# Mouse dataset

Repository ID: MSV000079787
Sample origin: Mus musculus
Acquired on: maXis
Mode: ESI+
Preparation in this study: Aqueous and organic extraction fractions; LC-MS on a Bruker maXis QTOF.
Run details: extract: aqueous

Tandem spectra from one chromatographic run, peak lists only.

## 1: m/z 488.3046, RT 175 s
102.055	56
110.070	45
129.101	100
173.092	54
173.128	79
174.059	52
175.120	45
185.091	51
187.071	55
275.206	45

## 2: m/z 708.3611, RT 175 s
102.054	56
129.102	100
169.096	66
183.150	54
185.092	64
187.071	54
241.082	62
342.130	72
360.142	61
585.303	60

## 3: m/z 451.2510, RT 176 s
129.102	100
136.075	77
174.090	22
192.101	29
201.122	26
235.141	20
237.122	72
238.126	26
240.133	36
344.143	21

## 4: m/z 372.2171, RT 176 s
110.070	26
120.080	16
129.101	100
136.077	20
143.115	19
173.128	81
174.130	21
175.120	27
186.123	16
229.155	63

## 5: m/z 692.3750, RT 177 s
141.101	38
169.097	68
213.086	33
240.134	85
241.081	32
342.129	100
408.225	23
413.165	39
471.327	22
479.259	27

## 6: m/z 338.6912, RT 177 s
91.055	19
119.048	24
120.081	23
129.102	71
130.086	17
136.075	100
137.081	23
147.112	20
159.089	28
215.103	25

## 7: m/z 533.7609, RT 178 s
136.073	18
169.096	16
173.128	100
174.131	20
201.123	64
226.119	24
244.128	57
313.149	24
331.158	32
426.233	18

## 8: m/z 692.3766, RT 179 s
141.102	29
169.097	92
213.086	23
240.133	100
241.081	28
337.187	20
342.129	97
408.225	20
413.164	40
479.263	20

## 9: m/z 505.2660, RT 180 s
116.069	58
129.101	100
136.074	83
147.076	51
167.082	52
183.149	67
185.128	64
215.139	90
216.136	52
221.126	56

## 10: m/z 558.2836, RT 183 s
110.068	31
129.101	100
140.068	49
183.150	52
203.103	48
213.087	30
231.098	46
235.120	35
243.137	33
345.172	32

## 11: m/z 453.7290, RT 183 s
104.052	31
129.101	100
147.112	25
157.097	21
158.099	24
161.074	17
189.069	27
203.120	43
258.144	19
332.193	16

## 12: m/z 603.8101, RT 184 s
171.147	32
173.126	19
181.097	20
182.082	37
186.125	21
199.143	24
213.087	28
279.133	100
280.134	17
362.137	33
